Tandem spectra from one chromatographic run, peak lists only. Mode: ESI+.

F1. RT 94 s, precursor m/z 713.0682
m/z 55.9017; 25 | 71.0376; 162 | 88.0641; 217 | 91.9275; 77 | 91.9336; 137 | 175.1133; 31 | 177.0437; 834 | 179.0409; 1000 | 181.0380; 130 | 232.0440; 52 | 283.0502; 247 | 285.0470; 690 | 287.0450; 418 | 336.0549; 188 | 338.0504; 526 | 340.0484; 441 | 342.0423; 42 | 391.0542; 77 | 393.0516; 70

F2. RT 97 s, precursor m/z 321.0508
m/z 55.0551; 29 | 71.0499; 38 | 83.0499; 420 | 84.0532; 16 | 113.0003; 192 | 127.0158; 216 | 141.0312; 11 | 165.0314; 193 | 171.0554; 14 | 179.0471; 33 | 195.0421; 1000 | 196.0455; 55 | 203.0824; 17 | 209.0581; 11 | 249.0871; 13 | 321.0503; 360

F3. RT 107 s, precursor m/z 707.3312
m/z 59.0612; 39 | 152.0708; 15 | 192.0658; 15 | 194.0818; 60 | 253.0954; 33 | 373.0954; 14 | 373.1391; 210 | 373.1775; 23 | 374.1404; 16 | 388.1630; 192 | 389.1681; 14 | 403.1324; 16 | 403.1872; 1000 | 404.1912; 147 | 492.2143; 164 | 493.2168; 34 | 524.2414; 138 | 525.2448; 34 | 555.2578; 73 | 556.2653; 64 | 611.2493; 56 | 643.2747; 27

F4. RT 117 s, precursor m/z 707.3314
m/z 59.0613; 84 | 104.1074; 21 | 152.0708; 31 | 184.0744; 36 | 194.0814; 61 | 253.0958; 28 | 345.1456; 21 | 373.1392; 177 | 374.1417; 29 | 388.1636; 171 | 389.1681; 33 | 403.1869; 1000 | 404.1915; 152 | 492.2139; 183 | 493.2181; 36 | 508.2070; 26 | 524.2397; 149 | 525.2432; 48 | 555.2583; 86 | 556.2662; 69 | 611.2548; 57 | 643.2780; 28

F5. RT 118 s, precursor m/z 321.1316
m/z 59.0611; 30 | 127.0154; 12 | 292.1725; 30 | 304.1741; 43 | 305.1798; 61 | 321.1314; 1000

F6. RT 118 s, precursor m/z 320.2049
m/z 59.0611; 6 | 75.0446; 6 | 292.1728; 10 | 304.1745; 14 | 305.1811; 23 | 320.2047; 1000

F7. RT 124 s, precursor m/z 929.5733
m/z 91.9269; 37 | 91.9333; 110 | 111.9207; 19 | 119.0850; 23 | 156.1645; 18 | 283.3052; 19 | 437.1942; 1000 | 438.1974; 195 | 497.5915; 24

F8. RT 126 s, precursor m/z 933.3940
m/z 189.0314; 36 | 195.0419; 10 | 219.0398; 14 | 323.1379; 30 | 423.1916; 13 | 437.1938; 86 | 438.1971; 50 | 439.1992; 14 | 487.1626; 44 | 517.1735; 236 | 518.1768; 250 | 519.1882; 1000 | 520.1921; 135

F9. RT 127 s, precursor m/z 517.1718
m/z 60.0816; 51 | 102.1283; 1000 | 103.1316; 80 | 195.0421; 20 | 517.1738; 644

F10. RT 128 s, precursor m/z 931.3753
m/z 91.9311; 14 | 195.0418; 19 | 437.1941; 166 | 438.1977; 34 | 517.1736; 1000 | 518.1771; 153

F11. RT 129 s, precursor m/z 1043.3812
m/z 83.0499; 14 | 127.0158; 44 | 148.9975; 14 | 189.0314; 24 | 195.0424; 17 | 227.0679; 21 | 249.0502; 21 | 423.1913; 11 | 517.1737; 1000 | 518.1774; 135 | 549.1997; 780 | 550.2036; 108

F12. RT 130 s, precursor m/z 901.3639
m/z 86.0970; 15 | 104.1075; 16 | 184.0738; 38 | 409.1772; 10 | 437.1941; 158 | 438.1973; 64 | 439.2013; 13 | 487.1629; 1000 | 488.1665; 131

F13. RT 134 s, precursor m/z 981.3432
m/z 91.9289; 49 | 133.1515; 11 | 192.2307; 14 | 195.0430; 14 | 281.2817; 11 | 373.3185; 11 | 375.8774; 12 | 393.1880; 12 | 406.9274; 11 | 487.1631; 498 | 487.2345; 15 | 488.1678; 80 | 517.0939; 16 | 517.1738; 1000 | 518.1782; 292 | 519.1854; 91 | 583.8903; 10

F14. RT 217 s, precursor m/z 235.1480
m/z 59.0499; 11 | 86.0966; 24 | 88.9018; 11 | 90.9769; 14 | 91.9277; 20 | 91.9337; 36 | 104.0713; 13 | 109.9594; 11 | 113.0600; 18 | 118.1231; 144 | 159.0654; 187 | 194.1546; 118 | 205.1024; 14 | 220.1248; 1000 | 220.1469; 25 | 221.1290; 125 | 225.0159; 11 | 235.1485; 909

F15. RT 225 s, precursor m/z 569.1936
m/z 59.0613; 326 | 84.9120; 1000 | 86.0969; 38 | 89.0604; 33 | 91.9306; 11 | 104.1074; 49 | 133.0861; 18 | 184.0739; 80 | 371.2276; 11 | 538.9050; 10 | 569.1935; 160

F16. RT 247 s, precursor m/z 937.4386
m/z 74.9105; 26 | 91.9307; 48 | 104.1070; 22 | 161.8841; 22 | 164.9209; 26 | 175.0549; 29 | 184.0732; 38 | 301.1419; 830 | 302.1448; 58 | 321.3351; 29 | 659.2880; 1000 | 660.2928; 192

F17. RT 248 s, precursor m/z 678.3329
m/z 57.0708; 172 | 83.0499; 275 | 91.0548; 46 | 141.0700; 42 | 147.1170; 270 | 159.0807; 33 | 163.0156; 35 | 175.0157; 44 | 227.0471; 44 | 239.0470; 100 | 295.1097; 28 | 337.0240; 595 | 338.0278; 42 | 393.0867; 289 | 394.0901; 29 | 469.1186; 123 | 525.1813; 471 | 526.1848; 79 | 581.2437; 750 | 582.2476; 152 | 637.3063; 1000 | 638.3098; 251

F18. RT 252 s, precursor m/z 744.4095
m/z 59.0613; 1000 | 70.0949; 12 | 73.0291; 20 | 83.0498; 24 | 91.9313; 30 | 107.9668; 15 | 174.0312; 22 | 189.0321; 53 | 230.0942; 29 | 279.2831; 12 | 299.2998; 13 | 386.2090; 72 | 401.2086; 27 | 686.3599; 102 | 687.3642; 31 | 744.4136; 100

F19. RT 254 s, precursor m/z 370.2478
m/z 57.0700; 17 | 59.0607; 16 | 71.0854; 18 | 101.0602; 28 | 111.0447; 34 | 129.0552; 38 | 147.0652; 29 | 320.2560; 32 | 334.2720; 1000 | 335.2749; 171 | 370.2490; 245

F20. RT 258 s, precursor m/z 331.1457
m/z 57.0709; 26 | 80.0563; 15 | 81.0705; 18 | 85.1011; 17 | 91.9309; 29 | 119.0860; 35 | 147.0806; 74 | 220.1251; 1000 | 220.1469; 34 | 221.1281; 163 | 222.1403; 22 | 223.1458; 65 | 225.0680; 77 | 235.1485; 990 | 236.1197; 109 | 236.1522; 142 | 237.1645; 92 | 251.1440; 127 | 281.1077; 22 | 331.1461; 569

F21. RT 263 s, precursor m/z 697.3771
m/z 59.0612; 1000 | 91.9299; 440 | 495.6965; 43 | 637.3079; 72 | 657.7177; 43 | 697.3781; 201

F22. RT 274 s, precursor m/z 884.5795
m/z 86.0971; 224 | 91.9332; 110 | 94.9244; 23 | 104.1077; 27 | 106.0856; 20 | 125.0005; 45 | 184.0740; 1000 | 185.0772; 29 | 232.9972; 24 | 866.5635; 49 | 884.5878; 25

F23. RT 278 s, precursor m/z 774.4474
m/z 73.0769; 41 | 74.0972; 1000 | 75.1004; 26 | 83.0500; 36 | 88.1129; 15 | 102.1285; 16 | 189.0315; 117 | 241.0627; 52 | 245.0939; 71 | 401.2098; 110 | 402.2156; 17 | 701.3582; 113 | 702.3568; 29 | 774.4437; 58

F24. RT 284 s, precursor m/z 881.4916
m/z 83.0498; 38 | 86.0972; 31 | 89.8930; 28 | 91.9303; 202 | 98.0971; 294 | 106.0582; 32 | 169.1338; 1000 | 182.1897; 38 | 184.0732; 224 | 266.0558; 34 | 341.3862; 30 | 572.9253; 34 | 637.3047; 122 | 802.7856; 35 | 823.4387; 49 | 881.5021; 39

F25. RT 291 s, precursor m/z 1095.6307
m/z 86.0969; 36 | 91.9311; 82 | 104.1072; 10 | 124.9999; 32 | 184.0736; 151 | 427.3037; 1000 | 427.3658; 10 | 428.3087; 153 | 691.1932; 11 | 691.3143; 377 | 692.3174; 113

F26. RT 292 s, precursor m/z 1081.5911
m/z 86.0970; 69 | 91.9319; 22 | 104.1074; 22 | 125.0001; 28 | 181.0262; 16 | 184.0735; 271 | 252.2713; 15 | 413.2707; 20 | 691.3147; 1000 | 692.3166; 249 | 874.1760; 14 | 1050.6543; 20

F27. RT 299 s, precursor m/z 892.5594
m/z 73.0290; 33 | 86.0972; 81 | 91.9330; 146 | 104.1073; 46 | 163.0393; 615 | 184.0738; 197 | 203.1070; 179 | 219.0806; 34 | 219.1018; 1000 | 219.1742; 40 | 220.1052; 33 | 259.1696; 844 | 260.1724; 88 | 313.2690; 23 | 338.3674; 23 | 365.7009; 24 | 535.5092; 23 | 638.2551; 23 | 744.4101; 25 | 745.3931; 48 | 757.8131; 27 | 892.5504; 127

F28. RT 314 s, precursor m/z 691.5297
m/z 57.9820; 6 | 76.9250; 7 | 76.9329; 6 | 76.9366; 13 | 76.9448; 8 | 76.9488; 12 | 83.0497; 12 | 88.1125; 8 | 91.9311; 22 | 181.0267; 8 | 184.0733; 6 | 195.0423; 31 | 207.7565; 7 | 219.1754; 8 | 230.0664; 7 | 269.8029; 7 | 333.0854; 7 | 365.2186; 7 | 379.2633; 30 | 453.2993; 56 | 497.2756; 8 | 691.5297; 1000

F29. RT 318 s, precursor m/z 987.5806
m/z 71.0737; 29 | 86.0971; 301 | 91.9307; 30 | 104.1075; 32 | 125.0001; 133 | 184.0737; 1000 | 185.0765; 28 | 219.1744; 33 | 259.1693; 27 | 369.2023; 27 | 635.2911; 31 | 692.3498; 28 | 873.4363; 29 | 874.4450; 77 | 875.4517; 32 | 885.5079; 80 | 912.4948; 86 | 913.5082; 713 | 914.5137; 423 | 931.5156; 95 | 970.5637; 96 | 987.5890; 199

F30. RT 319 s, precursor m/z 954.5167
m/z 86.0972; 221 | 91.9285; 22 | 91.9336; 14 | 98.9846; 12 | 104.1076; 15 | 125.0002; 111 | 184.0737; 1000 | 185.0774; 45 | 252.9619; 10 | 259.9786; 13 | 431.4005; 11 | 489.0179; 10 | 615.9322; 12 | 954.5203; 179

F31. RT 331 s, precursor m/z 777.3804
m/z 59.0613; 420 | 88.1128; 1000 | 89.1161; 108 | 91.9304; 13

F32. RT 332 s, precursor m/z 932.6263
m/z 86.0970; 30 | 91.9292; 21 | 125.0004; 11 | 161.0964; 17 | 164.0707; 32 | 184.0738; 159 | 188.0839; 31 | 203.1070; 194 | 204.1108; 15 | 217.1586; 11 | 219.1743; 37 | 259.1695; 1000 | 260.1731; 115 | 785.4568; 10 | 876.5638; 14

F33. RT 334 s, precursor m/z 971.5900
m/z 71.0738; 15 | 86.0970; 179 | 91.9294; 46 | 107.9559; 33 | 108.0674; 13 | 125.0004; 69 | 184.0737; 675 | 185.0761; 19 | 219.1752; 39 | 259.1699; 20 | 301.1791; 13 | 357.2031; 14 | 369.2057; 46 | 385.2003; 15 | 443.2450; 21 | 459.2410; 11 | 529.2822; 69 | 693.4029; 57 | 715.5193; 63 | 716.5151; 20 | 719.4137; 21 | 971.5854; 1000

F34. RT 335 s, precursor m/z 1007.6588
m/z 71.0738; 16 | 76.0268; 15 | 86.0971; 225 | 91.9322; 145 | 104.1076; 22 | 106.9803; 14 | 125.0001; 126 | 184.0737; 1000 | 185.0776; 28 | 198.0872; 18 | 451.2547; 18 | 906.4759; 21

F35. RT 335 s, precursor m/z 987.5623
m/z 71.0737; 23 | 86.0972; 232 | 91.9328; 157 | 104.1076; 31 | 125.0002; 112 | 156.9261; 19 | 184.0737; 1000 | 308.0472; 22 | 441.4659; 22 | 669.9272; 24 | 697.5063; 27 | 938.5155; 28 | 987.5659; 877

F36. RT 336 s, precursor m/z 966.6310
m/z 86.0972; 46 | 91.9292; 30 | 125.0000; 28 | 184.0738; 178 | 188.0837; 34 | 203.1071; 194 | 204.1110; 15 | 259.1696; 1000 | 260.1728; 125 | 637.4105; 26

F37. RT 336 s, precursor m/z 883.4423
m/z 81.0704; 24 | 86.0972; 220 | 88.1130; 25 | 91.9308; 135 | 125.0001; 98 | 148.1126; 45 | 184.0737; 1000 | 185.0765; 43 | 189.0310; 51 | 245.0946; 38 | 263.8912; 24 | 270.0706; 29 | 293.1286; 29 | 323.1402; 49 | 441.2041; 269 | 487.1632; 258 | 618.7755; 32 | 632.4922; 40 | 693.3331; 54 | 862.5237; 32

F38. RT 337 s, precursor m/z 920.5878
m/z 83.0495; 33 | 86.0971; 236 | 88.1129; 30 | 91.9321; 125 | 125.0000; 117 | 148.1122; 119 | 184.0737; 1000 | 189.0304; 49 | 245.0941; 55 | 330.1550; 27 | 401.2088; 56 | 482.7416; 26 | 552.1284; 25 | 671.3472; 95 | 674.8409; 27 | 701.5320; 245 | 701.9072; 27 | 702.5281; 85 | 737.5159; 29 | 861.4747; 55 | 862.4771; 45 | 920.5790; 201

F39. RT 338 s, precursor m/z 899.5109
m/z 71.0740; 12 | 86.0972; 172 | 89.0124; 11 | 91.9297; 61 | 91.9351; 12 | 106.0152; 11 | 125.0000; 165 | 184.0737; 1000 | 185.0774; 55 | 191.1617; 12 | 206.2074; 14 | 300.2067; 13 | 309.3847; 12 | 378.0309; 13 | 798.5020; 14 | 848.5666; 15 | 867.5597; 20 | 880.5759; 20 | 899.5107; 212

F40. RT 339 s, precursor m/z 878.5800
m/z 83.0499; 389 | 86.0971; 188 | 91.9309; 278 | 107.0498; 632 | 149.0599; 238 | 163.1119; 916 | 184.0740; 1000 | 219.1743; 498 | 251.0490; 55 | 415.1762; 944 | 471.2376; 722 | 527.3024; 824 | 528.3058; 98 | 543.6970; 57 | 563.2221; 116 | 564.2365; 60 | 581.2355; 122 | 619.2902; 114 | 637.2989; 312 | 675.3506; 219 | 693.3666; 232 | 731.4133; 203

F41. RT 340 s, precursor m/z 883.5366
m/z 86.0971; 188 | 91.9289; 45 | 91.9336; 40 | 95.8543; 27 | 125.0002; 124 | 149.1350; 35 | 184.0736; 1000 | 185.0778; 37 | 200.9947; 31 | 219.1746; 54 | 332.8563; 33 | 642.8560; 31 | 733.8630; 39 | 756.0305; 33 | 853.8740; 37 | 883.5433; 381

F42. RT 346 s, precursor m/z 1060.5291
m/z 86.0972; 213 | 91.9314; 83 | 98.9848; 19 | 104.1074; 27 | 116.8489; 11 | 125.0004; 142 | 184.0737; 1000 | 185.0766; 28 | 198.0898; 26 | 219.8865; 14 | 233.0742; 14 | 420.0884; 12 | 571.4454; 15 | 640.3560; 14 | 803.2093; 16 | 1024.5164; 56

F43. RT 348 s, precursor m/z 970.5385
m/z 86.0971; 215 | 87.9470; 11 | 91.9304; 23 | 98.8766; 13 | 125.0003; 131 | 184.0737; 1000 | 185.0762; 26 | 312.9630; 15 | 535.5714; 18 | 680.0452; 17 | 970.5304; 149

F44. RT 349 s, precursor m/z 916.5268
m/z 77.0888; 29 | 86.0972; 247 | 91.9274; 66 | 91.9328; 183 | 125.0000; 78 | 184.0739; 1000 | 235.8815; 35 | 243.8265; 34 | 252.0638; 35 | 378.4358; 37 | 413.4707; 36 | 916.5200; 190

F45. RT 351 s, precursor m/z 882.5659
m/z 76.0496; 19 | 86.0971; 217 | 91.9271; 47 | 91.9333; 150 | 125.0001; 110 | 184.0737; 1000 | 185.0769; 21 | 538.7242; 25 | 864.5450; 29

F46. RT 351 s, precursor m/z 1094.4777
m/z 82.9025; 17 | 86.0972; 269 | 91.9295; 31 | 98.9851; 23 | 104.1077; 26 | 125.0002; 156 | 139.0154; 26 | 166.1507; 21 | 184.0737; 1000 | 185.0767; 30 | 198.0888; 82 | 205.9433; 20 | 345.0405; 20 | 506.3019; 22 | 597.6160; 23 | 1058.4897; 27 | 1094.4739; 250

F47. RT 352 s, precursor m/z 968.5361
m/z 86.0971; 218 | 88.9459; 12 | 91.9321; 49 | 125.0001; 129 | 184.0737; 1000 | 185.0771; 24 | 779.0807; 12 | 820.1085; 12 | 968.5368; 169

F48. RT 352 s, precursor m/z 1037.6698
m/z 86.0971; 242 | 91.9297; 103 | 125.0001; 143 | 184.0737; 1000 | 259.1692; 99 | 321.6743; 22 | 590.7062; 23 | 611.5721; 26 | 673.3252; 25 | 933.5767; 203 | 934.5778; 37

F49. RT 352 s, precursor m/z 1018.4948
m/z 71.0737; 15 | 86.0971; 226 | 91.9277; 38 | 91.9337; 59 | 104.1073; 21 | 125.0003; 106 | 125.0531; 13 | 184.0737; 1000 | 185.0777; 25 | 262.1894; 17 | 862.2631; 16 | 1018.4982; 162

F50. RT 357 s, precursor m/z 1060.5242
m/z 86.0972; 207 | 91.9289; 38 | 91.9342; 13 | 98.9846; 23 | 104.1075; 17 | 125.0002; 123 | 184.0737; 1000 | 185.0774; 48 | 198.0900; 12 | 306.0746; 11 | 320.9170; 12 | 577.4362; 12 | 590.1566; 13 | 686.0958; 11 | 924.6536; 12 | 1008.1975; 11 | 1024.5221; 52 | 1025.5425; 18 | 1060.5236; 126

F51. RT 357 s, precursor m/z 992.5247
m/z 71.0738; 31 | 86.0972; 284 | 87.1005; 20 | 91.9318; 80 | 125.0003; 131 | 148.1749; 13 | 184.0737; 1000 | 185.0775; 65 | 198.0910; 14 | 236.7931; 13 | 323.7322; 16 | 331.2222; 14 | 519.5575; 23 | 699.5150; 77 | 700.5168; 15 | 956.5433; 24 | 992.5239; 142

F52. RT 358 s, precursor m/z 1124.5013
m/z 81.9175; 13 | 86.0971; 265 | 91.9288; 111 | 91.9351; 33 | 94.0665; 13 | 98.9846; 22 | 104.1075; 16 | 110.1392; 14 | 125.0004; 152 | 145.1812; 13 | 184.0737; 1000 | 185.0771; 27 | 198.0900; 26 | 385.4408; 14 | 497.7604; 17 | 1001.1970; 16 | 1088.5090; 32 | 1124.5061; 171

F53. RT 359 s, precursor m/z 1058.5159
m/z 86.0970; 212 | 91.9286; 10 | 98.9845; 19 | 104.1076; 14 | 108.0722; 11 | 125.0004; 150 | 184.0736; 1000 | 185.0771; 46 | 186.0782; 12 | 198.0896; 18 | 264.2472; 12 | 328.3879; 10 | 355.7522; 12 | 400.0882; 13 | 455.8188; 12 | 744.3188; 12 | 950.9991; 13 | 1022.5240; 40 | 1058.5083; 117

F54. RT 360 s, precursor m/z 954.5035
m/z 71.0733; 18 | 77.0372; 11 | 86.0972; 223 | 87.1004; 11 | 91.9322; 119 | 104.1074; 19 | 125.0001; 104 | 184.0737; 1000 | 185.0771; 67 | 210.2240; 11 | 482.0979; 12 | 489.2852; 12 | 558.4122; 13 | 918.5236; 20

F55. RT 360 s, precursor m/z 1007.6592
m/z 86.0970; 204 | 91.9275; 48 | 91.9337; 119 | 125.0002; 118 | 181.1291; 21 | 184.0738; 1000 | 185.0774; 31 | 219.1012; 20 | 259.1691; 36 | 304.7304; 17 | 388.8727; 19 | 538.7242; 21 | 580.1078; 19 | 745.8638; 22

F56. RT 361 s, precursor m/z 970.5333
m/z 86.0972; 208 | 98.9847; 21 | 104.1075; 24 | 125.0002; 131 | 184.0738; 1000 | 185.0772; 42 | 858.4533; 10 | 896.5039; 17 | 897.5152; 98 | 970.5344; 162

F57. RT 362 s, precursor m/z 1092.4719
m/z 86.0972; 309 | 91.9262; 25 | 91.9326; 133 | 93.9353; 15 | 98.9849; 38 | 104.1073; 42 | 125.0001; 135 | 184.0738; 1000 | 185.0766; 33 | 198.0894; 81 | 268.1082; 15 | 1055.5090; 23 | 1056.4778; 32 | 1092.4708; 288

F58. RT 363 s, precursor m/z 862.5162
m/z 60.0816; 18 | 86.0972; 174 | 91.9312; 79 | 125.0004; 92 | 184.0737; 1000 | 185.0771; 18 | 862.5131; 118

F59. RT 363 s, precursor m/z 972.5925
m/z 71.0735; 18 | 86.0972; 215 | 91.9318; 79 | 98.9846; 20 | 104.1074; 14 | 125.0002; 136 | 184.0738; 1000 | 185.0772; 77 | 186.0785; 15 | 219.1742; 45 | 857.4329; 32 | 858.4457; 67 | 859.4500; 57 | 860.4631; 18 | 869.5157; 35 | 870.5190; 34 | 897.5133; 214 | 898.5162; 235 | 899.5288; 75 | 915.5124; 33 | 916.5224; 32 | 917.5015; 14

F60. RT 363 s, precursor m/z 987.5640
m/z 73.0142; 13 | 86.0971; 286 | 87.9779; 22 | 91.9303; 70 | 104.1073; 28 | 125.0004; 174 | 131.8435; 16 | 167.2143; 16 | 184.0737; 1000 | 185.0766; 38 | 198.0893; 24 | 286.2136; 17 | 310.2738; 17 | 319.2638; 16 | 359.9734; 18 | 507.1013; 17 | 575.5461; 19 | 909.8338; 20 | 913.4865; 280 | 914.4914; 142 | 970.5431; 27

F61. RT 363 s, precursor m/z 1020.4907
m/z 71.0736; 17 | 86.0972; 195 | 98.9845; 21 | 104.1073; 14 | 121.8606; 11 | 125.0002; 139 | 141.9006; 10 | 184.0737; 1000 | 185.0768; 46 | 216.0092; 10 | 246.8878; 12 | 376.4216; 13 | 567.3633; 11 | 776.3339; 13 | 789.3485; 12 | 860.3452; 11 | 937.8951; 13 | 1020.4892; 203

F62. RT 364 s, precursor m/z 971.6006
m/z 71.0737; 14 | 86.0971; 210 | 91.9290; 43 | 91.9352; 12 | 98.9843; 11 | 125.0001; 129 | 184.0737; 1000 | 185.0778; 58 | 186.0775; 10 | 219.1744; 51 | 857.4409; 37 | 858.4535; 62 | 859.4561; 39 | 869.5189; 50 | 870.5145; 10 | 896.5076; 41 | 897.5124; 311 | 898.5170; 155 | 915.5168; 36 | 953.5795; 15 | 954.5651; 24

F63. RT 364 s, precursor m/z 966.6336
m/z 86.0971; 176 | 91.9326; 87 | 125.0001; 100 | 163.0391; 572 | 163.1118; 86 | 184.0736; 645 | 203.1071; 240 | 219.1017; 970 | 219.1743; 196 | 220.1057; 84 | 259.1694; 1000 | 259.1971; 29 | 260.1729; 92 | 338.1751; 32 | 486.2244; 38 | 542.2889; 33 | 707.3423; 35 | 745.3876; 66 | 763.3992; 65 | 820.4658; 40 | 876.5332; 27 | 903.5900; 29

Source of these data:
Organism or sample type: Homo sapiens
MS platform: Q-Exactive
Study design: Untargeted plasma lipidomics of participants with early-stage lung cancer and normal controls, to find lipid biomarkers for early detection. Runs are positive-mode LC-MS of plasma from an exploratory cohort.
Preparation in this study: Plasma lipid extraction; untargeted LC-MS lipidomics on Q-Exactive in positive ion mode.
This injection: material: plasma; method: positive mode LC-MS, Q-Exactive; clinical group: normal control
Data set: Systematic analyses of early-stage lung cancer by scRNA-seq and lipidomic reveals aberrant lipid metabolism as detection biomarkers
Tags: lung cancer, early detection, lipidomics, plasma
